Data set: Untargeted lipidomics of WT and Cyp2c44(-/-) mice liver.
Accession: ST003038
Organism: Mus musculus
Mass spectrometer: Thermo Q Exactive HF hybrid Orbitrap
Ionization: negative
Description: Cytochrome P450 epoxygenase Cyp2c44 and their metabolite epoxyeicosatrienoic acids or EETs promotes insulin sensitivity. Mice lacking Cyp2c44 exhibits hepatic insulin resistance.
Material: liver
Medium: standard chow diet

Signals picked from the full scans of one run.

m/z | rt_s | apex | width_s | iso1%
847.8095 | 577 | 5.7e5 | 5 | 61
787.7903 | 577 | 3.5e5 | 6 | 69
773.7750 | 577 | 3.2e5 | 5 | -
817.8385 | 577 | 3.1e5 | 6 | 46
917.8859 | 577 | 2.6e5 | 7 | 57
799.7914 | 577 | 2.6e5 | 5 | 67
931.9107 | 577 | 2.3e5 | 7 | 64
635.6338 | 577 | 1.9e5 | 7 | 66
945.9271 | 577 | 1.9e5 | 6 | -
987.9340 | 577 | 1.6e5 | 7 | 70
871.8495 | 577 | 1.3e5 | 10 | -
775.7883 | 577 | 1.2e5 | 6 | -
943.9028 | 577 | 1.2e5 | 7 | 84
300.9594 | 577 | 1.0e5 | 6 | -
885.8650 | 577 | 9.5e4 | 10 | -
829.8037 | 577 | 8.7e4 | 7 | -
675.6672 | 577 | 8.7e4 | 10 | -
761.7750 | 577 | 8.3e4 | 6 | -
1397.9500 | 578 | 6.3e5 | 5 | 82
815.8232 | 578 | 6.0e5 | 5 | -
737.4950 | 578 | 5.1e5 | 6 | 90
899.8800 | 578 | 3.4e5 | 7 | 86
362.4954 | 578 | 3.1e5 | 6 | 41
1449.7661 | 578 | 2.9e5 | 10 | 88
362.7462 | 578 | 2.7e5 | 6 | -
1450.1947 | 578 | 2.6e5 | 10 | 89
649.6518 | 578 | 2.1e5 | 7 | 39
1436.3622 | 578 | 1.6e5 | 7 | -
857.8344 | 578 | 1.6e5 | 7 | -
362.5097 | 578 | 1.6e5 | 7 | 42
1463.8019 | 578 | 1.5e5 | 10 | -
362.7606 | 578 | 1.3e5 | 8 | -
711.9806 | 578 | 1.3e5 | 6 | -
698.6576 | 579 | 6.6e5 | 4 | 19
901.8986 | 579 | 6.5e5 | 7 | 57
913.8970 | 579 | 5.3e5 | 5 | 70
915.9143 | 579 | 5.3e5 | 5 | 67
859.8502 | 579 | 2.9e5 | 8 | 69
957.9226 | 579 | 1.5e5 | 10 | 79
368.9985 | 579 | 8.9e4 | 7 | -
740.6771 | 579 | 8.1e4 | 5 | -
873.8666 | 581 | 1.1e6 | 5 | 63
1502.0098 | 581 | 6.2e5 | 6 | 82
971.9408 | 581 | 3.5e5 | 6 | 69
829.8398 | 581 | 3.1e5 | 8 | 59
677.6818 | 581 | 3.1e5 | 10 | 53
577.5927 | 581 | 2.7e5 | 7 | 44
591.6090 | 581 | 1.7e5 | 10 | 45
663.6664 | 581 | 1.5e5 | 11 | 51
927.9131 | 581 | 1.4e5 | 6 | 85
1527.0190 | 581 | 1.2e5 | 5 | 63
717.7124 | 581 | 1.1e5 | 10 | -
999.9699 | 581 | 1.0e5 | 12 | 64
813.8078 | 581 | 8.7e4 | 5 | -
1463.9981 | 582 | 5.5e5 | 5 | 91
1437.9841 | 582 | 3.6e5 | 5 | 92
680.6569 | 582 | 3.3e5 | 5 | -
691.6978 | 582 | 2.9e5 | 10 | 51
1302.9637 | 582 | 2.8e5 | 4 | 81
1411.9676 | 582 | 2.7e5 | 5 | -
790.5409 | 582 | 2.7e5 | 21 | -
767.5442 | 582 | 1.5e5 | 22 | 31
1413.9719 | 582 | 1.1e5 | 4 | -
742.5398 | 582 | 1.0e5 | 22 | 40
887.8833 | 583 | 1.8e5 | 9 | 63
1189.3660 | 583 | 1.3e5 | 5 | 80
722.6679 | 584 | 8.9e5 | 5 | 50
1504.0248 | 584 | 4.2e5 | 8 | 84
725.9969 | 584 | 4.0e5 | 8 | -
889.8588 | 584 | 3.3e5 | 5 | 67
738.5032 | 584 | 2.1e5 | 13 | 76
841.8397 | 584 | 1.5e5 | 6 | 67
705.7135 | 584 | 1.3e5 | 8 | 44
959.9377 | 584 | 1.2e5 | 12 | 63
973.9567 | 584 | 1.1e5 | 9 | 59
363.2501 | 584 | 9.0e4 | 5 | -
1399.9666 | 586 | 4.9e5 | 6 | 79
857.8714 | 586 | 3.1e5 | 4 | 67
943.9458 | 586 | 2.8e5 | 8 | 67
955.9451 | 586 | 2.0e5 | 5 | 68
941.9302 | 586 | 1.9e5 | 10 | 64
804.5761 | 586 | 1.5e5 | 22 | -
791.5444 | 586 | 1.3e5 | 22 | -
886.5534 | 586 | 1.3e5 | 17 | -
619.6400 | 587 | 2.6e5 | 10 | 43
1467.0182 | 587 | 1.9e5 | 6 | 49
957.9628 | 587 | 1.9e5 | 5 | -
1441.0021 | 587 | 1.4e5 | 6 | -
1013.9916 | 587 | 1.0e5 | 11 | 81
915.9141 | 588 | 3.1e5 | 5 | 68
633.6558 | 588 | 2.1e5 | 10 | 45
1330.9951 | 588 | 1.5e5 | 5 | 92
1429.0016 | 590 | 6.7e5 | 6 | 47
713.4953 | 590 | 3.0e5 | 5 | 85
726.5007 | 590 | 2.2e5 | 10 | 81
739.5099 | 590 | 1.5e5 | 12 | 81
973.7515 | 590 | 1.4e5 | 5 | -
719.7294 | 590 | 1.1e5 | 11 | 52
1177.8699 | 590 | 9.8e4 | 5 | 116
1165.8678 | 590 | 9.5e4 | 5 | -
885.9023 | 591 | 4.1e5 | 6 | 73
1401.9821 | 591 | 4.0e5 | 5 | 82
947.7361 | 591 | 2.0e5 | 6 | 67
733.7452 | 591 | 1.1e5 | 10 | 53
1306.9946 | 592 | 8.4e4 | 5 | 85
899.9198 | 594 | 9.6e4 | 5 | 58
985.9933 | 594 | 9.0e4 | 7 | 71
957.9615 | 595 | 1.3e5 | 5 | 78
1002.8506 | 595 | 1.1e5 | 4 | 73
1403.9975 | 596 | 4.3e5 | 4 | 83
1431.0171 | 596 | 1.5e5 | 4 | 42
701.4951 | 596 | 1.6e5 | 4 | 104
976.8349 | 596 | 1.2e5 | 4 | 79
714.5065 | 596 | 9.1e4 | 19 | 82
925.7513 | 596 | 8.6e4 | 4 | -
899.7365 | 597 | 9.7e4 | 4 | 65
949.7519 | 598 | 1.1e5 | 4 | 66
927.9493 | 599 | 2.0e5 | 7 | 67
1095.9067 | 599 | 1.8e5 | 5 | 67
1069.8911 | 600 | 3.1e5 | 4 | 72
661.6873 | 600 | 2.1e5 | 10 | 49
990.8514 | 600 | 9.0e4 | 4 | 63
775.7923 | 600 | 9.0e4 | 8 | 61
405.3017 | 600 | 3.8e5 | 25 | 29
675.7027 | 600 | 1.8e5 | 6 | 54
928.8361 | 600 | 1.4e5 | 5 | 62
1000.0093 | 600 | 1.0e5 | 5 | 73
761.7766 | 600 | 8.8e4 | 9 | 58
902.8203 | 601 | 1.2e5 | 4 | 57
1004.8663 | 602 | 1.9e5 | 4 | 71
1083.9069 | 602 | 1.1e5 | 4 | 70
901.7520 | 604 | 1.6e5 | 4 | 66
1123.9380 | 604 | 1.5e5 | 7 | 72
1097.9225 | 607 | 5.6e5 | 4 | 74
930.8515 | 607 | 6.1e5 | 4 | 64
703.7344 | 607 | 2.5e5 | 5 | 50
956.8666 | 607 | 2.0e5 | 5 | 74
969.9965 | 607 | 1.0e5 | 9 | 70
904.8357 | 608 | 5.9e5 | 3 | 65
1111.9381 | 608 | 2.1e5 | 4 | 69
717.7502 | 608 | 2.0e5 | 5 | 56
1012.0435 | 609 | 1.1e5 | 8 | 69
903.7677 | 611 | 1.2e5 | 4 | 62
918.8513 | 611 | 1.7e5 | 4 | 59
1125.9542 | 613 | 2.9e5 | 6 | 68
958.8824 | 613 | 4.0e5 | 4 | 62
745.7818 | 613 | 2.7e5 | 11 | 56
1486.1676 | 613 | 1.6e5 | 4 | 104
731.7659 | 613 | 8.6e4 | 11 | 50
932.8671 | 614 | 1.2e6 | 4 | 67
759.7973 | 614 | 1.9e5 | 12 | 56
946.8823 | 618 | 1.4e5 | 7 | 73
1554.2306 | 619 | 2.0e5 | 4 | 106
773.8132 | 619 | 9.8e4 | 10 | 56
960.8980 | 621 | 4.2e5 | 4 | 67
787.8289 | 621 | 2.7e5 | 9 | 60
801.8446 | 621 | 1.9e5 | 11 | 58
833.8348 | 621 | 8.5e4 | 9 | 61
214.9695 | 628 | 3.0e5 | 62 | -
829.8759 | 628 | 2.3e5 | 11 | 59
875.8819 | 628 | 8.6e4 | 11 | 62
202.9517 | 628 | 8.5e4 | 58 | -
694.6364 | 628 | 8.0e4 | 100 | 50
843.8915 | 629 | 1.5e5 | 13 | 63
871.9229 | 633 | 1.7e5 | 12 | 69
885.9387 | 636 | 1.3e5 | 13 | 65
913.9697 | 640 | 1.2e5 | 12 | 66
956.0164 | 646 | 9.5e4 | 13 | 75
762.5095 | 660 | 1.0e6 | 88 | 47
714.5093 | 660 | 1.6e5 | 90 | -
828.5755 | 660 | 1.6e5 | 81 | 46
810.5309 | 660 | 1.2e5 | 95 | 55
802.5621 | 661 | 9.2e5 | 87 | 47
790.5407 | 661 | 7.5e5 | 72 | 49
885.5517 | 661 | 6.7e5 | 89 | 52
766.5407 | 661 | 6.5e5 | 75 | 47
850.5621 | 661 | 5.2e5 | 87 | 56
804.5765 | 661 | 4.8e5 | 88 | 44
830.5935 | 661 | 4.1e5 | 72 | 50
826.5622 | 661 | 4.0e5 | 81 | 47
854.5933 | 661 | 2.9e5 | 86 | 53
788.5239 | 661 | 2.5e5 | 81 | 49
878.5935 | 661 | 2.5e5 | 82 | 54
742.5408 | 661 | 2.0e5 | 72 | 45
738.5095 | 661 | 1.8e5 | 88 | 49
859.6924 | 661 | 1.4e5 | 80 | -
740.5241 | 661 | 8.3e4 | 65 | -
835.5341 | 663 | 1.0e5 | 72 | 37
765.5274 | 664 | 9.9e4 | 87 | -
832.6047 | 667 | 9.8e4 | 68 | 39
1447.9681 | 667 | 8.9e4 | 72 | -
834.5306 | 668 | 1.8e5 | 96 | -
831.6616 | 669 | 1.4e5 | 98 | -
792.5443 | 669 | 1.2e5 | 72 | 33
201.8025 | 692 | 1.6e5 | 88 | -
201.9763 | 706 | 1.0e5 | 107 | -
269.1763 | 706 | 8.3e4 | 130 | -
283.1922 | 711 | 2.4e5 | 103 | 19
313.1668 | 711 | 9.5e4 | 136 | -
428.1886 | 713 | 1.0e5 | 48 | -
231.9320 | 721 | 4.6e5 | 119 | -
259.0827 | 721 | 1.0e5 | 125 | -
299.1874 | 721 | 1.0e5 | 124 | -
285.0988 | 721 | 8.2e4 | 134 | -
273.0985 | 722 | 2.4e5 | 138 | -
245.1034 | 722 | 2.3e5 | 125 | 13
213.0177 | 724 | 8.2e4 | 53 | -
259.1190 | 725 | 2.8e5 | 129 | -
248.9747 | 725 | 1.9e5 | 14 | -
308.9173 | 729 | 8.0e4 | 9 | -
306.9203 | 730 | 2.6e5 | 10 | -
374.9076 | 730 | 1.8e5 | 9 | -
442.8950 | 730 | 1.7e5 | 9 | -
238.9323 | 730 | 1.7e5 | 10 | -
510.8823 | 730 | 1.4e5 | 9 | -
578.8696 | 730 | 1.1e5 | 9 | -
526.8560 | 730 | 1.0e5 | 9 | -
458.8689 | 730 | 9.6e4 | 9 | -
594.8432 | 730 | 9.4e4 | 8 | -
646.8571 | 730 | 9.2e4 | 8 | -
390.8819 | 730 | 8.5e4 | 9 | -
520.9111 | 731 | 7.6e5 | 8 | 10
588.8983 | 731 | 5.9e5 | 6 | -
604.8724 | 731 | 4.6e5 | 8 | -
672.8601 | 731 | 3.7e5 | 6 | -
656.8859 | 731 | 3.6e5 | 6 | -
740.8479 | 731 | 3.0e5 | 6 | -
724.8739 | 731 | 2.7e5 | 6 | -
808.8358 | 731 | 2.0e5 | 6 | -
620.8462 | 731 | 1.9e5 | 6 | -
792.8618 | 731 | 1.7e5 | 6 | -
688.8342 | 731 | 1.5e5 | 8 | -
756.8219 | 731 | 1.3e5 | 6 | -
876.8233 | 731 | 1.3e5 | 6 | -
348.8969 | 731 | 1.1e5 | 8 | -
824.8098 | 731 | 1.0e5 | 6 | -
860.8494 | 731 | 9.3e4 | 6 | -
662.8312 | 731 | 9.0e4 | 8 | -
714.8447 | 731 | 8.9e4 | 8 | -
452.9238 | 733 | 1.1e6 | 8 | 8
332.9230 | 733 | 7.1e5 | 8 | -
400.9102 | 733 | 7.0e5 | 8 | -
468.8975 | 733 | 6.8e5 | 8 | -
536.8852 | 733 | 5.6e5 | 8 | -
264.9349 | 733 | 4.2e5 | 8 | -
484.8716 | 733 | 1.8e5 | 8 | -
552.8593 | 733 | 1.7e5 | 6 | -
416.8843 | 733 | 1.5e5 | 8 | 89
331.1410 | 734 | 2.2e5 | 107 | -
419.1937 | 734 | 2.1e5 | 22 | -
361.1518 | 734 | 2.0e5 | 34 | -
389.1831 | 734 | 1.7e5 | 32 | 19
461.2407 | 734 | 1.5e5 | 18 | 26
431.1932 | 734 | 1.5e5 | 31 | -
317.1614 | 734 | 1.5e5 | 108 | -
459.2247 | 734 | 1.4e5 | 22 | -
299.1147 | 734 | 1.4e5 | 160 | -
283.1195 | 734 | 1.3e5 | 89 | -
505.2666 | 734 | 1.2e5 | 16 | -
489.2714 | 734 | 1.1e5 | 15 | -
377.2739 | 734 | 1.1e5 | 8 | -
433.2454 | 734 | 9.8e4 | 16 | -
419.2299 | 734 | 9.5e4 | 19 | -
435.2249 | 734 | 9.4e4 | 18 | -
329.1254 | 734 | 9.3e4 | 126 | -
371.1723 | 734 | 9.0e4 | 90 | -
429.2138 | 734 | 8.5e4 | 30 | -
563.3081 | 734 | 8.3e4 | 13 | -
231.0878 | 735 | 3.0e5 | 96 | 12
345.1565 | 735 | 2.4e5 | 98 | 18
403.1984 | 735 | 2.2e5 | 27 | 19
303.1096 | 735 | 1.9e5 | 126 | -
301.1303 | 735 | 1.7e5 | 145 | -
315.1461 | 735 | 1.6e5 | 159 | -
477.2354 | 735 | 1.6e5 | 19 | 25
333.1205 | 735 | 1.6e5 | 22 | -
375.2036 | 735 | 1.5e5 | 20 | -
391.1989 | 735 | 1.3e5 | 22 | -
347.1361 | 735 | 1.3e5 | 34 | -
475.2194 | 735 | 1.3e5 | 21 | 24
401.1828 | 735 | 1.3e5 | 46 | -
445.2455 | 735 | 1.2e5 | 19 | -
435.1886 | 735 | 1.2e5 | 20 | -
461.2042 | 735 | 1.2e5 | 20 | -
359.1361 | 735 | 1.1e5 | 84 | -
357.1568 | 735 | 1.1e5 | 107 | -
445.2090 | 735 | 1.1e5 | 25 | -
415.1986 | 735 | 1.0e5 | 52 | -
405.1783 | 735 | 1.0e5 | 25 | -
533.2614 | 735 | 1.0e5 | 22 | -
213.0386 | 735 | 1.0e5 | 18 | -
449.2406 | 735 | 1.0e5 | 14 | -
449.2046 | 735 | 1.0e5 | 18 | -
521.2616 | 735 | 9.9e4 | 14 | -
377.1831 | 735 | 9.8e4 | 18 | -
310.9323 | 735 | 9.5e4 | 20 | -
463.2202 | 735 | 9.5e4 | 19 | -
389.1456 | 735 | 9.4e4 | 70 | -
503.2510 | 735 | 9.2e4 | 20 | -
517.2662 | 735 | 8.9e4 | 20 | -
473.2031 | 735 | 8.7e4 | 27 | -
405.2145 | 735 | 8.5e4 | 24 | -
519.2819 | 735 | 8.5e4 | 16 | -
519.2461 | 735 | 8.3e4 | 20 | -
531.2452 | 735 | 8.2e4 | 24 | -
415.2349 | 735 | 8.0e4 | 24 | -
834.5309 | 736 | 3.8e5 | 12 | 48
375.1672 | 736 | 2.4e5 | 32 | 18
810.5309 | 736 | 2.3e5 | 11 | 49
287.1144 | 736 | 2.1e5 | 103 | -
329.1617 | 736 | 2.0e5 | 96 | 18
886.5555 | 736 | 1.9e5 | 11 | -
387.2036 | 736 | 1.8e5 | 24 | 20
359.1723 | 736 | 1.7e5 | 101 | -
433.2091 | 736 | 1.5e5 | 21 | 22
373.1878 | 736 | 1.4e5 | 89 | -
417.1779 | 736 | 1.4e5 | 34 | -
242.9440 | 736 | 1.4e5 | 17 | -
391.1627 | 736 | 1.3e5 | 25 | -
431.2296 | 736 | 1.3e5 | 20 | 32
447.2249 | 736 | 1.3e5 | 22 | -
373.1516 | 736 | 1.2e5 | 90 | -
387.1673 | 736 | 1.2e5 | 60 | -
403.1621 | 736 | 1.2e5 | 31 | -
333.1567 | 736 | 1.2e5 | 93 | -
343.1409 | 736 | 1.2e5 | 102 | -
275.1506 | 736 | 1.1e5 | 32 | -
315.1099 | 736 | 1.0e5 | 120 | -
489.2352 | 736 | 1.0e5 | 21 | -
505.2307 | 736 | 9.5e4 | 22 | -
343.1772 | 736 | 9.4e4 | 123 | -
491.2144 | 736 | 9.0e4 | 27 | -
491.2512 | 736 | 8.5e4 | 19 | -
535.2774 | 736 | 8.2e4 | 14 | -
447.1882 | 738 | 1.2e5 | 27 | -
255.0880 | 738 | 1.1e5 | 161 | -
331.1773 | 738 | 1.0e5 | 126 | -
313.1308 | 738 | 9.3e4 | 152 | -
247.0827 | 738 | 9.1e4 | 134 | -
529.2273 | 738 | 8.2e4 | 148 | -
433.1727 | 738 | 8.2e4 | 29 | -
489.1972 | 738 | 8.1e4 | 149 | -
226.9666 | 746 | 8.4e4 | 19 | -
401.1074 | 755 | 1.2e5 | 130 | 17
459.1497 | 755 | 1.1e5 | 135 | 23
385.1129 | 755 | 8.7e4 | 132 | -
291.0341 | 755 | 2.0e5 | 56 | -
443.1545 | 755 | 1.5e5 | 134 | 19
501.1965 | 755 | 1.2e5 | 146 | 25
487.1809 | 755 | 1.0e5 | 139 | -
545.2231 | 774 | 9.9e4 | 146 | -
212.9114 | 800 | 1.1e5 | 50 | -
200.1198 | 812 | 1.2e5 | 106 | -
225.0133 | 842 | 2.2e5 | 113 | -
371.0969 | 847 | 9.2e4 | 126 | -
429.1388 | 856 | 1.0e5 | 134 | -
256.1306 | 874 | 1.3e5 | 14 | -
281.2413 | 891 | 1.3e5 | 6 | -
